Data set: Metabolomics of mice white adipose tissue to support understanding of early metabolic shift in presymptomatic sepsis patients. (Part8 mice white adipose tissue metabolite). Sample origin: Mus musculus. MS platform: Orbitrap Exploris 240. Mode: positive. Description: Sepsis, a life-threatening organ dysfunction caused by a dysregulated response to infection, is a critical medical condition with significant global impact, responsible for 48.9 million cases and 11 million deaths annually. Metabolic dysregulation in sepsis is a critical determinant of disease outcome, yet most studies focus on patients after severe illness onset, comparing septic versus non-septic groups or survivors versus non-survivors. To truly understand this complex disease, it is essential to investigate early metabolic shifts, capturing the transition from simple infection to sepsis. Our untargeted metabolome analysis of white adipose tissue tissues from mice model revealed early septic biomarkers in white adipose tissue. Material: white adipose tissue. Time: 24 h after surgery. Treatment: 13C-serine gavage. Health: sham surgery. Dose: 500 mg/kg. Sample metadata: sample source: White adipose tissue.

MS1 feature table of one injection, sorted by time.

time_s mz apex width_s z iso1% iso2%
529 497.272 3.9e5 4 - - -
529 394.303 3.8e5 3 - - -
529 503.290 3.2e5 5 - - -
529 271.238 3.1e5 3 - - -
529 635.151 2.6e5 5 - - -
530 267.172 4.6e5 7 - - -
530 474.354 3.9e5 5 - - -
530 445.365 2.8e5 5 - - -
530 115.075 1.5e5 33 - - -
530 349.259 7.0e5 3 - - -
531 257.211 1.4e6 4 - - -
531 366.285 7.7e5 3 - - -
531 387.214 5.9e5 3 - - -
531 310.201 3.2e5 3 - - -
532 310.311 1.3e6 12 - - -
532 335.125 1.2e6 3 1 18 -
532 239.070 2.6e5 3 - - -
532 351.099 2.4e5 3 - - -
532 344.185 2.3e5 3 - - -
532 163.039 1.6e6 5 - - -
532 195.102 5.3e5 3 - - -
532 248.258 4.6e5 3 - - -
532 265.216 4.5e5 5 - - -
533 266.209 1.0e6 3 1 17 -
533 223.096 3.8e5 3 - - -
533 332.292 2.8e5 8 - - -
533 177.091 1.8e5 3 - - -
534 269.248 5.1e5 5 - - -
534 309.119 2.8e5 3 - - -
534 445.276 1.6e5 3 - - -
535 129.055 6.2e5 3 - - -
535 374.327 3.0e5 3 - - -
535 516.309 1.7e5 3 - - -
535 251.128 1.5e5 3 - - -
536 383.204 8.0e5 4 - - -
536 281.173 4.2e5 3 - - -
536 203.128 4.2e5 4 - - -
536 378.249 2.9e5 3 - - -
536 143.070 2.7e5 4 - - -
536 186.120 2.7e5 3 - - -
536 115.039 1.7e5 5 - - -
536 371.101 1.1e6 3 1 29 16
536 167.055 1.1e6 4 - - -
536 298.082 8.2e5 3 - - -
536 299.079 5.6e5 3 - - -
536 299.062 5.2e5 4 1 21 -
536 149.045 4.5e5 3 - - -
536 411.094 4.0e5 3 - - -
536 181.071 3.9e5 3 - - -
536 163.061 3.2e5 3 - - -
536 225.061 2.2e5 3 - - -
536 224.063 2.1e5 3 - - -
536 281.051 2.0e5 3 - - -
536 406.138 1.9e5 3 - - -
536 420.154 1.6e5 3 - - -
537 222.183 1.2e6 3 - - -
538 227.201 7.7e5 5 - - -
538 381.297 3.0e5 12 - - -
538 191.179 3.0e5 6 - - -
538 330.210 1.8e5 7 - - -
539 241.216 5.5e5 5 - - -
539 233.211 4.9e5 3 - - -
539 181.049 4.3e5 4 - - -
539 281.209 4.3e5 5 - - -
539 317.115 4.0e5 3 - - -
539 359.290 3.5e5 5 - - -
539 209.190 2.1e5 6 - - -
539 332.331 2.9e5 3 - - -
539 207.174 2.0e5 15 - - -
540 217.143 2.9e5 10 - - -
540 111.044 2.3e5 3 - - -
540 87.084 2.2e5 12 - - -
541 399.235 5.7e5 5 - - -
541 277.237 3.1e5 3 - - -
541 359.243 3.1e5 5 - - -
542 271.227 1.4e6 5 1 16 -
542 293.209 2.2e5 4 - - -
542 659.983 1.9e5 20 - - -
543 285.242 8.7e5 5 1 17 -
543 253.216 1.5e5 12 - - -
543 275.222 7.0e5 4 - - -
543 514.290 3.9e5 3 - - -
543 183.174 2.2e5 7 - - -
544 233.190 7.9e5 4 - - -
544 275.258 7.5e5 4 - - -
544 292.285 7.1e5 4 - - -
544 355.215 3.8e5 4 - - -
544 659.481 3.1e5 8 - - -
544 316.321 2.1e5 3 - - -
544 411.252 2.0e5 5 - - -
544 394.316 1.7e5 3 - - -
545 392.281 7.5e5 5 - - -
545 719.491 7.0e5 3 1 41 -
545 357.245 5.0e5 5 - - -
545 415.247 2.9e5 6 - - -
545 396.241 1.7e5 5 - - -
545 397.237 5.6e5 6 1 24 -
545 406.297 4.1e5 4 - - -
545 375.255 4.0e5 4 - - -
545 426.298 1.9e5 3 - - -
545 131.070 1.5e5 5 - - -
547 321.166 6.9e5 3 - - -
547 200.201 1.2e6 5 1 13 -
547 297.082 9.6e5 5 - - -
547 299.062 3.9e5 3 - - -
547 592.129 2.8e5 3 - - -
547 298.082 1.8e5 4 - - -
547 267.925 1.6e5 23 - - -
548 363.320 7.0e5 3 1 31 -
548 421.323 6.8e5 3 1 24 -
548 683.294 1.8e5 24 - - -
548 345.309 1.7e5 3 - - -
548 437.297 1.7e5 3 - - -
548 115.039 1.5e5 11 - - -
549 87.084 2.0e5 22 - - -
550 510.319 2.0e5 3 - - -
551 247.227 8.7e5 6 1 16 -
551 255.232 3.5e5 17 - - -
551 423.241 6.1e5 4 1 25 -
551 326.378 4.0e5 4 1 21 -
551 467.205 2.8e5 4 - - -
551 445.223 2.0e5 4 - - -
551 458.181 1.8e5 3 - - -
551 528.410 1.8e5 7 - - -
552 421.223 1.4e6 4 1 19 -
552 416.268 1.1e6 4 1 22 -
552 319.284 1.0e6 4 1 19 -
552 459.179 8.8e5 4 1 24 12
552 387.274 2.6e5 5 - - -
552 484.385 2.3e5 9 - - -
552 213.185 1.7e5 5 - - -
552 341.267 1.5e5 3 - - -
553 291.253 1.3e6 8 1 17 -
553 308.280 5.6e5 8 - - -
553 427.267 4.8e5 5 1 26 -
553 396.332 4.2e5 8 - - -
553 422.311 1.9e5 5 - - -
553 273.185 1.4e6 4 1 19 -
553 352.306 5.1e5 8 1 22 -
553 335.279 4.6e5 9 1 31 -
554 637.970 1.9e5 24 - - -
554 746.722 1.7e5 4 - - -
555 300.290 3.9e5 4 - - -
555 437.374 2.0e5 3 - - -
555 214.217 1.7e5 3 - - -
555 394.280 1.3e6 5 1 21 -
555 226.217 1.7e5 4 - - -
555 377.253 1.7e5 4 - - -
555 337.216 1.6e5 3 - - -
556 292.248 1.3e6 4 1 17 -
556 468.308 8.7e5 4 1 21 -
556 579.404 5.3e5 3 - - -
556 318.245 5.3e5 4 - - -
556 95.085 5.0e5 5 - - -
556 574.449 4.7e5 3 - - -
556 301.218 4.7e5 4 - - -
556 109.101 3.8e5 6 - - -
556 201.185 3.2e5 3 - - -
556 323.200 3.1e5 5 - - -
556 415.209 3.0e5 7 - - -
556 306.264 2.9e5 5 - - -
556 372.347 2.5e5 4 - - -
556 215.200 2.1e5 3 - - -
556 315.234 2.1e5 3 - - -
556 332.261 2.0e5 3 - - -
556 317.248 1.6e5 3 - - -
557 310.237 5.1e5 4 - - -
557 181.086 2.0e5 3 - - -
557 394.353 1.9e5 4 - - -
557 237.148 1.6e5 4 - - -
557 487.231 1.3e6 4 1 19 -
557 465.249 1.2e6 4 1 23 -
557 268.227 1.1e6 4 1 22 -
557 363.311 7.4e5 5 1 22 -
557 503.205 4.5e5 4 - - -
557 385.293 4.1e5 4 - - -
558 191.179 9.3e5 4 - - -
558 492.309 6.4e5 5 1 29 -
558 233.190 3.4e5 4 - - -
559 637.468 2.5e5 20 - - -
559 621.303 1.7e5 3 - - -
559 373.306 6.3e5 4 1 28 -
560 214.217 1.8e5 4 - - -
561 407.337 2.3e5 3 - - -
562 429.319 6.5e5 4 - - -
562 531.257 5.5e5 3 - - -
562 387.274 5.5e5 9 1 25 -
564 253.216 2.0e5 5 - - -
564 450.298 1.6e5 6 - - -
564 115.039 1.5e5 9 - - -
565 405.285 7.7e5 5 1 23 20
565 402.339 2.5e5 10 - - -
565 293.172 2.4e5 4 - - -
565 282.279 1.7e5 16 - - -
565 623.453 1.6e5 18 2 104 -
566 397.271 1.2e6 11 1 23 -
566 271.190 4.7e5 4 - - -
566 719.445 3.5e5 5 2 84 -
566 739.606 2.9e5 7 1 42 -
566 288.217 2.8e5 3 - - -
566 473.345 2.8e5 4 - - -
566 413.251 1.6e5 3 - - -
566 697.432 4.6e5 8 2 82 -
566 390.358 4.0e5 10 1 30 -
566 267.268 2.4e5 12 - - -
566 741.459 1.8e5 9 2 92 -
567 344.226 3.5e5 9 - - -
567 540.306 2.9e5 4 - - -
567 393.309 2.6e5 4 - - -
567 364.227 2.0e5 5 - - -
568 615.957 1.7e5 21 - - -
568 675.419 6.7e5 5 2 89 -
569 653.406 9.8e5 5 2 78 -
570 631.393 1.3e6 7 2 73 -
570 592.373 1.2e6 4 1 31 -
570 609.380 1.5e6 8 2 85 -
570 615.456 2.8e5 17 - - -
572 258.243 1.0e6 6 1 18 -
572 452.314 2.5e5 5 - - -
572 660.489 1.7e5 3 - - -
572 556.442 1.3e6 5 1 32 -
572 572.437 3.4e5 4 - - -
572 616.462 2.7e5 5 - - -
573 107.070 9.9e5 5 - - -
573 636.399 9.6e5 4 1 33 -
573 425.215 9.1e5 4 1 25 -
573 329.159 8.5e5 4 - - -
573 528.411 2.9e5 5 - - -
573 269.209 2.5e5 5 - - -
573 264.253 2.4e5 3 - - -
573 280.225 2.3e5 5 - - -
573 361.222 2.1e5 5 - - -
574 468.308 2.4e5 3 - - -
574 579.427 1.8e5 14 - - -
574 440.358 5.1e5 3 - - -
574 484.384 3.6e5 5 - - -
574 601.440 1.6e5 12 - - -
575 291.253 1.4e6 4 1 18 -
575 516.306 1.3e6 4 1 30 -
575 680.425 7.8e5 4 1 36 -
575 600.468 7.1e5 4 1 31 -
575 506.324 6.5e5 4 - - -
575 308.279 5.3e5 4 - - -
575 396.332 5.2e5 4 - - -
575 335.279 4.9e5 4 - - -
575 352.306 3.7e5 4 - - -
575 661.229 2.0e5 3 - - -
576 284.331 6.3e5 6 1 21 -
576 936.568 5.9e5 7 1 60 -
576 433.274 3.4e5 9 2 62 -
576 408.253 1.8e5 9 - - -
576 330.337 6.8e5 4 - - -
577 285.206 1.5e6 3 1 17 -
577 455.288 9.9e5 9 2 51 -
577 892.542 8.3e5 9 1 57 17
577 724.451 4.5e5 4 - - -
577 644.494 2.2e5 4 - - -
577 320.243 1.9e5 6 - - -
578 848.516 1.1e6 9 1 51 23
578 250.178 2.2e5 24 - - -
578 542.323 2.1e5 4 - - -
578 341.172 1.7e5 4 - - -
578 241.216 1.9e5 12 - - -
579 768.478 2.1e5 3 - - -
579 452.280 1.7e5 9 - - -
580 804.489 1.2e6 9 1 45 16
580 422.311 1.1e6 6 1 26 -
580 405.285 9.0e5 5 1 22 -
580 387.274 2.0e5 6 - - -
580 760.463 1.3e6 10 1 47 12
580 375.290 4.4e5 5 2 47 -
580 227.164 2.3e5 7 - - -
580 139.112 2.0e5 5 - - -
581 217.143 1.5e6 4 1 12 -
581 203.128 1.5e6 4 1 11 -
581 716.437 1.2e6 9 1 45 12
581 185.117 9.7e5 5 1 10 -
581 231.159 7.9e5 4 1 14 -
581 199.133 1.9e5 5 - - -
582 397.304 4.6e5 4 2 45 -
582 557.414 1.6e5 13 2 73 -
582 672.411 9.7e5 9 1 47 13
582 593.442 2.6e5 20 - - -
583 628.385 7.0e5 9 1 42 -
583 115.039 1.5e5 10 - - -
583 516.306 1.5e5 3 - - -
583 518.324 7.6e5 4 1 27 -
583 318.264 6.4e5 7 1 19 -
583 87.077 2.3e5 25 - - -
583 441.330 1.7e5 4 - - -
584 584.358 5.5e5 9 1 36 -
584 496.306 2.4e5 9 - - -
584 325.178 2.3e5 7 - - -
584 593.944 1.8e5 22 - - -
584 177.112 1.8e5 5 - - -
585 444.362 1.0e6 5 1 28 -
585 372.347 4.1e5 4 - - -
585 449.318 3.8e5 5 1 30 -
585 540.332 3.8e5 10 1 41 -
585 394.330 2.2e5 3 - - -
585 391.314 1.8e5 4 - - -
587 343.296 2.3e5 5 - - -
588 406.121 2.2e5 4 - - -
589 227.201 2.6e5 14 - - -
589 209.190 1.7e5 5 - - -
591 299.221 1.5e5 3 - - -
591 383.141 1.9e5 4 - - -
592 214.217 2.7e5 4 - - -
593 301.238 1.5e5 3 - - -
594 343.332 7.2e5 4 1 23 -
595 571.429 2.4e5 18 - - -
595 289.237 1.9e5 5 - - -
597 285.242 3.1e5 11 - - -
597 329.211 2.0e5 4 - - -
597 276.290 1.8e5 4 - - -
597 243.195 1.6e5 11 - - -
598 590.322 2.6e5 4 - - -
599 371.101 5.5e5 4 1 37 19
599 480.157 5.3e5 4 1 44 25
599 297.082 3.9e5 4 1 19 -
599 445.120 3.8e5 4 1 46 -
599 223.064 3.0e5 4 - - -
599 167.055 2.6e5 4 - - -
599 526.395 1.6e5 3 - - -
601 566.322 9.5e5 5 1 42 -
602 542.322 5.5e5 4 - - -
602 358.241 1.7e5 5 - - -
603 367.252 1.8e5 3 - - -
603 400.342 1.8e5 4 - - -
603 272.258 1.5e6 4 1 17 -
603 353.230 3.1e5 9 - - -
603 294.241 2.9e5 4 - - -
607 549.416 2.0e5 20 - - -
608 360.363 1.6e5 5 - - -
609 546.355 6.5e5 5 1 32 -
610 228.232 1.1e6 5 1 16 -
611 313.274 4.7e5 12 1 20 -
612 299.258 7.5e5 11 1 22 -
614 508.340 7.3e5 5 1 31 -
614 542.322 2.0e5 4 - - -
615 261.242 5.7e5 5 1 19 -
616 303.289 1.9e5 5 - - -
616 568.340 1.2e6 5 1 34 -
616 320.316 2.5e5 5 - - -
617 363.172 7.6e5 4 1 21 -
617 385.154 4.1e5 4 1 22 -
618 194.115 4.7e5 7 - - -
618 283.263 3.8e5 114 - - -
618 326.269 1.6e5 9 - - -
618 325.235 2.2e5 5 - - -
619 527.403 1.8e5 18 2 54 -
621 370.295 2.1e5 9 1 28 -
624 520.340 1.6e6 5 1 28 6
624 570.356 2.4e5 4 1 37 -
628 364.342 7.0e5 5 1 18 -
628 471.236 6.9e5 5 1 22 -
628 444.299 4.3e5 5 1 22 -
628 487.210 2.6e5 5 - - -
628 347.316 2.2e5 5 - - -
628 371.101 8.2e5 4 1 27 15
628 449.254 3.6e5 5 1 24 -
628 403.127 1.6e5 4 - - -
631 228.232 4.2e5 6 - - -
632 688.521 2.6e5 6 1 42 -
633 644.495 3.8e5 5 1 33 -
633 279.232 1.6e5 16 - - -
635 600.468 4.7e5 6 - - -
635 87.084 2.1e5 11 - - -
636 408.368 7.9e5 5 1 23 -
636 379.238 4.8e5 5 1 26 -
636 515.262 4.3e5 5 - - -
636 250.086 3.3e5 5 - - -
636 496.340 2.2e5 5 - - -
637 488.325 9.5e5 5 1 25 -
637 493.280 3.1e5 5 - - -
637 362.212 2.1e5 5 - - -
637 572.453 1.8e5 5 - - -
637 520.340 6.7e5 5 1 22 -
637 512.416 5.5e5 6 1 32 -
637 546.355 4.7e5 5 1 32 -
639 285.242 1.4e6 5 1 19 -
639 172.133 8.0e5 7 1 14 -
639 194.115 6.3e5 6 - - -
639 155.107 5.3e5 7 - - -
639 188.128 2.7e5 5 - - -
639 341.209 2.7e5 5 - - -
639 87.084 2.0e5 19 - - -
639 211.206 1.6e5 3 - - -
639 468.390 5.3e5 6 - - -
639 173.117 2.6e5 7 - - -
639 320.279 2.2e5 4 - - -
642 732.547 1.7e5 6 - - -
643 727.451 2.6e5 5 2 57 -
644 452.395 9.4e5 5 1 26 -
644 532.351 8.9e5 5 1 24 -
644 705.437 3.0e5 6 2 82 -
644 401.337 2.0e5 5 - - -
644 261.221 1.5e5 7 - - -
644 457.350 1.5e5 4 - - -
645 683.424 4.6e5 5 2 68 -
